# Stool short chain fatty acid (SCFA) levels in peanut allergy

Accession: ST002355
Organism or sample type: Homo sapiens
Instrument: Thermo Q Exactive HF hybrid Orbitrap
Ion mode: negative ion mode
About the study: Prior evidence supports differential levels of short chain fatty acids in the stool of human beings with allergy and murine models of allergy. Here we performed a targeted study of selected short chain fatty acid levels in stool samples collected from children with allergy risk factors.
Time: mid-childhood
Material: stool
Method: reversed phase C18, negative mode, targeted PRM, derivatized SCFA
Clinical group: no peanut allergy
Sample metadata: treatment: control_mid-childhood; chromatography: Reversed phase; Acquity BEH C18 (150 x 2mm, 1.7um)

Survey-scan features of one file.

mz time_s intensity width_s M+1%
170.9437 352 4.9e4 18 -
169.8335 354 3.1e5 59 -
267.8485 354 3.7e4 49 -
263.8899 355 5.3e4 38 -
171.8312 357 1.0e5 60 -
167.8362 357 2.5e5 61 -
255.8225 357 7.7e4 43 -
257.8196 357 7.3e4 49 -
341.0897 357 3.2e4 3 16
261.8928 357 7.4e4 36 -
200.9975 358 3.1e4 4 -
173.8287 361 3.5e4 61 -
265.8514 361 5.4e4 52 -
357.0849 362 1.0e5 3 19
166.0140 364 3.2e4 1 -
233.9539 365 2.8e5 3 8
266.0788 365 1.3e5 3 14
353.1474 368 3.6e4 3 -
168.9889 368 3.1e4 57 -
309.1483 368 3.0e4 3 -
154.0139 368 4.6e4 4 -
170.9437 370 4.5e4 1 -
170.9437 371 4.5e4 2 -
170.9437 372 4.7e4 13 -
257.0685 376 1.1e5 3 13
284.1418 378 1.1e5 3 14
264.0632 388 1.3e5 3 13
170.9437 388 5.0e4 19 -
303.1106 389 3.0e4 3 -
206.0571 392 2.9e4 3 -
238.0835 395 8.7e4 3 13
280.0945 397 4.0e4 3 13
373.0727 399 3.3e4 10 -
432.2374 400 3.9e4 3 27
234.0523 401 2.2e5 3 12
314.1001 402 2.1e5 3 14
304.0712 402 7.1e4 3 15
268.0945 403 1.3e5 3 12
331.0903 403 3.0e4 3 -
187.0973 405 1.1e5 23 11
282.1293 406 9.3e4 6 16
170.9437 410 4.7e4 7 11
206.0572 410 8.0e4 4 10
279.1105 410 3.2e4 3 -
325.1181 410 4.7e4 3 -
180.9231 411 6.5e4 62 -
166.0140 411 3.6e4 1 -
208.0727 411 6.3e4 1 -
347.9985 412 4.4e4 5 -
339.9665 412 4.2e4 5 -
259.0015 413 1.3e5 79 -
311.0816 413 6.2e4 5 -
276.1002 413 1.3e6 5 11
309.9954 413 3.9e5 5 10
463.1934 413 2.4e5 4 -
358.0274 413 1.5e5 4 -
315.0300 413 6.9e4 4 -
482.1286 413 6.6e4 5 -
311.0033 413 6.3e4 5 -
303.1364 413 5.3e4 4 -
213.1039 413 7.0e7 5 9
249.0811 413 6.3e6 4 10
327.0976 413 2.6e5 5 17
465.1901 413 7.1e4 4 -
250.0786 413 7.1e4 4 -
313.9908 413 6.9e4 5 -
259.1100 414 1.0e6 4 12
214.1012 414 8.2e5 4 10
426.0151 414 1.4e5 5 -
331.0406 414 8.9e4 4 -
313.0011 414 5.5e4 4 -
337.9697 414 5.2e4 6 -
250.0719 414 5.2e4 4 -
320.0241 414 4.1e4 5 -
275.0942 414 3.5e4 5 -
317.0253 414 3.0e4 4 -
212.0980 414 1.9e6 4 -
427.2163 414 3.0e5 3 17
248.0749 414 1.8e5 4 -
281.0920 414 1.5e5 4 -
180.9231 414 8.1e4 4 -
170.0978 414 4.9e4 4 -
301.1207 414 3.4e4 4 -
311.0723 414 7.8e4 4 -
464.1965 414 5.5e4 4 -
208.1259 414 5.4e4 2 -
182.9213 414 4.3e4 6 -
234.7616 414 3.3e4 10 -
422.1852 415 5.5e4 3 -
458.1620 416 5.5e4 3 -
322.0662 416 4.5e4 4 -
232.7641 416 4.2e4 11 -
244.9857 416 9.7e4 54 -
180.9231 416 8.0e4 2 -
180.9889 416 4.1e4 46 -
420.9835 416 3.2e4 3 -
208.0727 416 1.4e7 4 10
244.0497 416 9.9e5 4 11
209.0700 416 1.6e5 4 -
254.0786 416 1.5e5 4 13
271.0690 416 3.0e5 4 -
178.8150 416 3.1e4 10 -
304.9639 417 1.2e5 4 9
352.9959 417 3.1e4 4 -
230.7663 417 3.5e4 11 -
272.0723 417 3.0e4 4 -
194.9240 417 1.1e5 72 -
205.9358 417 7.1e4 7 -
192.9286 418 2.2e5 76 -
164.9564 418 8.1e4 123 -
226.9956 418 4.7e4 2 -
316.0945 420 8.7e4 3 18
209.8337 421 5.2e4 66 -
217.8655 422 6.0e4 66 -
257.8196 422 4.3e4 65 -
215.8684 425 9.0e4 66 -
319.0804 425 4.9e4 3 14
287.0451 425 3.2e4 3 -
171.8313 426 6.7e4 14 -
255.8225 427 4.2e4 65 -
169.8334 427 2.1e5 61 -
265.8514 431 3.3e4 65 -
341.0897 431 3.2e6 3 18
377.0667 431 2.5e5 3 19
387.0956 431 2.3e5 3 18
409.0775 431 1.8e5 3 20
404.0857 431 6.2e4 3 18
459.0262 431 3.2e4 3 19
342.0872 432 5.0e4 3 -
455.0832 432 4.2e4 3 22
346.1243 435 3.3e4 2 -
205.9358 436 6.3e4 71 -
302.0555 438 9.0e4 4 13
329.0746 438 6.5e4 4 14
266.0788 438 1.3e6 4 13
234.0523 438 3.7e5 4 11
362.9698 438 3.8e4 4 -
364.9673 438 3.0e4 4 -
260.0447 439 6.9e5 3 8
306.0503 439 4.7e5 3 10
296.0213 439 6.2e4 3 -
296.1449 443 3.1e5 4 14
332.1218 443 3.8e4 4 17
359.1408 443 3.1e4 4 -
485.1940 444 4.1e4 3 28
439.1884 444 3.3e4 2 24
272.0353 444 4.1e5 3 10
293.1262 445 3.0e4 3 16
325.0982 447 3.5e4 3 16
321.1924 447 3.0e4 18 19
203.1479 453 5.2e4 3 10
364.1886 454 6.4e4 3 20
167.8362 463 1.9e5 63 -
228.9942 463 1.0e5 59 5
182.9882 463 9.0e4 63 -
171.8313 463 6.7e4 45 -
287.0450 463 3.3e4 3 -
220.0728 464 1.1e5 4 12
265.9262 466 2.4e5 3 7
284.0716 468 9.5e4 3 13
302.1826 468 8.9e4 3 15
252.0994 469 2.0e5 3 12
280.0944 472 7.1e4 3 16
296.1084 472 9.2e4 3 15
250.1028 472 8.8e4 3 15
201.1130 473 4.5e4 9 14
293.0898 473 4.1e4 3 -
247.0839 474 4.2e4 3 -
286.0839 476 4.8e4 3 15
173.9959 476 4.1e4 3 17
184.0247 476 3.1e4 4 18
277.0471 476 4.9e4 3 15
171.8313 478 6.4e4 3 -
225.0471 480 9.8e4 1 -
178.8149 480 3.5e4 6 -
182.9212 480 3.0e4 64 -
222.0885 481 6.9e4 1 -
229.1323 481 3.1e4 3 -
275.0166 481 5.2e4 87 -
245.0019 481 3.0e4 9 -
228.1257 481 8.8e4 3 -
182.9211 481 3.4e4 5 -
264.0785 482 4.5e4 4 -
286.9965 482 3.7e4 8 -
335.0339 482 3.1e4 4 -
288.1034 482 1.6e6 5 12
293.0952 482 2.6e5 4 12
438.0179 482 1.7e5 4 15
343.0436 482 1.6e5 4 -
262.0819 482 1.2e5 4 -
323.0847 482 9.7e4 3 -
315.1397 482 8.7e4 4 -
209.0042 482 7.5e4 12 -
360.0018 482 4.4e4 4 -
182.1009 482 3.5e4 3 -
315.0281 482 3.0e4 5 -
225.1072 483 1.2e8 4 11
261.0843 483 1.1e7 4 12
271.1132 483 1.6e6 4 12
226.1045 483 1.2e6 4 11
